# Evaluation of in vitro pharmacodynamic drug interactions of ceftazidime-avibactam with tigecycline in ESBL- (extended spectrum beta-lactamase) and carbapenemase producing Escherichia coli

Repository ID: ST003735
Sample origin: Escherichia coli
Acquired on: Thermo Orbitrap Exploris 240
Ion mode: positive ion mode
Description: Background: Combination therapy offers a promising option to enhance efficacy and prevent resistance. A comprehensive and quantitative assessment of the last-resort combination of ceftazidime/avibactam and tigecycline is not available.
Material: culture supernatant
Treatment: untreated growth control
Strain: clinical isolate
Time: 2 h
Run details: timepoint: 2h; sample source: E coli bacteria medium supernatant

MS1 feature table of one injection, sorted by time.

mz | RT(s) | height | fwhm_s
608.4006 | 124 | 5.3e5 | 12
659.4693 | 125 | 3.9e6 | 15
672.4728 | 125 | 1.6e6 | 15
719.4691 | 125 | 9.5e5 | 11
303.1547 | 125 | 5.3e5 | 20
588.4323 | 125 | 4.9e6 | 12
709.4824 | 125 | 2.9e6 | 8
251.1425 | 125 | 1.2e6 | 22
326.2434 | 125 | 7.7e5 | 10
86.0641 | 125 | 7.2e5 | 8
725.4558 | 125 | 6.9e5 | 7
74.0599 | 125 | 6.7e5 | 40
365.2065 | 125 | 6.0e5 | 19
76.3894 | 125 | 5.7e5 | 8
623.4198 | 125 | 5.6e5 | 12
293.1130 | 126 | 3.1e6 | 6
345.2513 | 126 | 3.0e6 | 10
86.0948 | 126 | 2.8e6 | 13
165.1021 | 126 | 1.9e6 | 8
302.2071 | 126 | 8.6e5 | 29
144.0653 | 126 | 5.8e5 | 12
574.4170 | 127 | 4.6e6 | 11
366.2358 | 127 | 3.4e6 | 13
382.2099 | 127 | 2.7e6 | 10
130.0861 | 127 | 1.1e6 | 7
606.3868 | 127 | 5.8e5 | 15
185.1647 | 128 | 3.4e6 | 12
344.2647 | 128 | 2.0e6 | 9
344.2418 | 128 | 2.0e6 | 12
595.4001 | 128 | 2.0e6 | 11
212.1028 | 128 | 1.3e6 | 6
346.1428 | 128 | 6.8e5 | 18
585.4326 | 128 | 5.7e5 | 11
170.0810 | 129 | 2.2e6 | 10
120.0806 | 129 | 1.7e6 | 10
707.4666 | 129 | 1.7e6 | 8
281.1766 | 129 | 6.2e5 | 5
72.0806 | 130 | 4.8e6 | 39
342.2491 | 130 | 2.7e6 | 8
135.0915 | 130 | 1.3e6 | 6
622.4164 | 130 | 1.3e6 | 15
369.2129 | 130 | 1.1e6 | 16
171.1490 | 130 | 1.1e6 | 30
72.0794 | 130 | 1.0e6 | 19
269.1857 | 130 | 8.7e5 | 8
247.1109 | 130 | 7.4e5 | 12
337.1949 | 130 | 7.4e5 | 27
352.1321 | 130 | 7.3e5 | 7
346.2332 | 130 | 6.5e5 | 22
155.1178 | 130 | 5.4e5 | 11
392.1813 | 131 | 3.4e6 | 12
211.1439 | 131 | 3.0e6 | 23
277.1217 | 131 | 1.7e6 | 11
279.1336 | 131 | 1.4e6 | 16
132.0653 | 131 | 1.3e6 | 43
102.1024 | 131 | 1.1e6 | 6
470.2969 | 131 | 1.1e6 | 44
70.0639 | 132 | 3.2e6 | 12
343.2357 | 132 | 2.8e6 | 9
592.3809 | 132 | 1.7e6 | 11
364.2204 | 132 | 1.7e6 | 12
183.1491 | 132 | 1.5e6 | 9
380.1944 | 132 | 1.1e6 | 13
374.2283 | 132 | 9.9e5 | 56
705.4508 | 132 | 8.8e5 | 12
233.1738 | 132 | 8.6e5 | 17
123.0915 | 132 | 7.3e5 | 14
279.1587 | 132 | 6.8e5 | 6
85.5602 | 132 | 6.8e5 | 12
265.1380 | 132 | 5.8e5 | 13
657.4536 | 133 | 3.0e6 | 14
120.0806 | 133 | 3.0e6 | 5
570.3854 | 133 | 1.5e6 | 9
226.1185 | 133 | 6.8e5 | 8
309.1807 | 133 | 6.0e5 | 7
669.4534 | 134 | 2.9e6 | 14
118.0861 | 134 | 2.5e6 | 64
136.0615 | 134 | 1.2e6 | 4
87.0996 | 134 | 8.6e5 | 21
280.1675 | 134 | 8.5e5 | 9
647.3755 | 134 | 6.1e5 | 6
289.1544 | 135 | 5.3e6 | 9
231.1623 | 135 | 1.4e6 | 18
219.0796 | 135 | 9.3e5 | 9
347.1595 | 135 | 5.3e5 | 15
408.2489 | 136 | 2.4e6 | 9
271.1650 | 136 | 1.4e6 | 9
306.1443 | 136 | 1.4e6 | 13
215.1025 | 136 | 1.1e6 | 13
120.0781 | 136 | 6.2e5 | 11
188.1280 | 136 | 5.3e5 | 7
70.0650 | 137 | 3.3e6 | 20
514.3228 | 137 | 2.1e6 | 25
342.2274 | 137 | 1.7e6 | 10
279.1621 | 137 | 1.2e6 | 5
279.1802 | 137 | 9.2e5 | 6
219.1338 | 137 | 9.1e5 | 20
303.1699 | 137 | 6.7e5 | 4
780.5215 | 137 | 6.7e5 | 15
120.0807 | 137 | 3.0e6 | 7
136.0616 | 137 | 3.0e6 | 6
482.2969 | 137 | 1.3e6 | 10
289.1391 | 137 | 1.3e6 | 6
231.1775 | 137 | 1.2e6 | 23
578.3177 | 137 | 5.8e5 | 5
130.0497 | 138 | 1.7e6 | 23
410.1706 | 138 | 1.2e6 | 8
251.1602 | 138 | 9.7e5 | 7
231.1766 | 139 | 1.2e6 | 24
251.1575 | 139 | 1.1e6 | 33
768.5216 | 139 | 1.1e6 | 8
300.1550 | 140 | 2.1e6 | 16
377.1451 | 140 | 1.2e6 | 7
229.1467 | 140 | 9.0e5 | 14
539.2853 | 140 | 5.8e5 | 11
378.2383 | 141 | 9.8e5 | 12
677.4338 | 142 | 9.1e5 | 11
99.0915 | 143 | 3.6e6 | 5
277.1177 | 143 | 3.3e6 | 12
139.0500 | 143 | 2.7e6 | 8
449.2729 | 143 | 9.8e5 | 11
337.2230 | 143 | 8.9e5 | 21
303.1911 | 143 | 8.8e5 | 9
356.2652 | 143 | 6.4e5 | 9
374.1706 | 143 | 6.3e5 | 11
465.2465 | 143 | 6.0e5 | 12
505.3014 | 144 | 5.6e6 | 13
245.1759 | 144 | 2.5e6 | 26
754.5057 | 144 | 1.6e6 | 10
245.1729 | 144 | 9.5e5 | 25
671.4692 | 145 | 9.5e5 | 10
553.2283 | 145 | 9.3e5 | 8
74.0963 | 145 | 7.8e5 | 14
604.3332 | 145 | 7.6e5 | 10
245.1922 | 146 | 2.9e6 | 19
306.1081 | 146 | 2.4e6 | 7
288.0975 | 146 | 1.4e6 | 7
544.3334 | 146 | 1.2e6 | 25
268.1036 | 146 | 9.3e5 | 8
521.2962 | 146 | 8.7e5 | 8
87.0995 | 146 | 7.5e5 | 4
572.4009 | 147 | 3.2e6 | 11
550.2862 | 147 | 1.9e6 | 6
209.1283 | 147 | 9.6e5 | 18
658.3991 | 147 | 6.6e5 | 15
360.1934 | 148 | 1.4e6 | 11
659.4326 | 148 | 7.3e5 | 25
525.3753 | 148 | 7.0e5 | 8
376.2227 | 149 | 3.1e6 | 12
305.1492 | 149 | 1.4e6 | 8
61.2968 | 149 | 1.1e6 | 20
323.1386 | 149 | 9.0e5 | 8
618.3487 | 149 | 6.4e5 | 11
246.1829 | 150 | 4.0e6 | 18
358.2082 | 150 | 1.5e6 | 7
489.3639 | 150 | 1.4e6 | 8
537.3752 | 150 | 1.2e6 | 7
573.4047 | 150 | 1.2e6 | 10
426.3069 | 150 | 9.0e5 | 6
576.3959 | 150 | 7.8e5 | 14
562.3800 | 150 | 6.6e5 | 17
511.3595 | 150 | 6.1e5 | 6
187.1439 | 150 | 5.4e5 | 32
560.4010 | 151 | 2.2e6 | 21
245.1964 | 151 | 1.3e6 | 23
445.3015 | 151 | 7.0e5 | 12
657.3958 | 151 | 1.5e6 | 16
89.0418 | 151 | 9.1e5 | 7
558.3855 | 152 | 1.6e6 | 16
392.1924 | 152 | 1.4e6 | 6
118.1225 | 152 | 1.2e6 | 12
641.4219 | 152 | 8.1e5 | 24
435.2574 | 152 | 7.4e5 | 9
273.1319 | 152 | 6.5e5 | 17
366.1786 | 153 | 9.4e5 | 18
505.2287 | 153 | 6.8e5 | 21
658.4567 | 153 | 5.8e5 | 16
268.1289 | 154 | 3.8e6 | 10
227.1388 | 154 | 3.3e6 | 15
251.1583 | 154 | 1.9e6 | 16
580.3816 | 154 | 1.2e6 | 7
251.1386 | 154 | 1.1e6 | 10
566.3654 | 154 | 1.1e6 | 32
477.2467 | 154 | 8.2e5 | 12
258.1444 | 154 | 7.8e5 | 16
253.1536 | 154 | 7.0e5 | 9
740.4903 | 155 | 2.2e6 | 13
461.2730 | 155 | 2.0e6 | 12
574.4169 | 155 | 1.4e6 | 13
245.1352 | 155 | 6.8e5 | 12
590.3541 | 155 | 6.2e5 | 17
251.0948 | 155 | 5.6e5 | 29
94.0650 | 156 | 9.2e5 | 8
245.2391 | 156 | 8.8e5 | 19
251.2048 | 156 | 5.3e5 | 26
252.1473 | 157 | 2.9e6 | 53
251.1566 | 157 | 1.7e6 | 28
306.1081 | 157 | 1.2e6 | 6
715.4223 | 158 | 9.2e5 | 22
87.0997 | 158 | 8.5e5 | 13
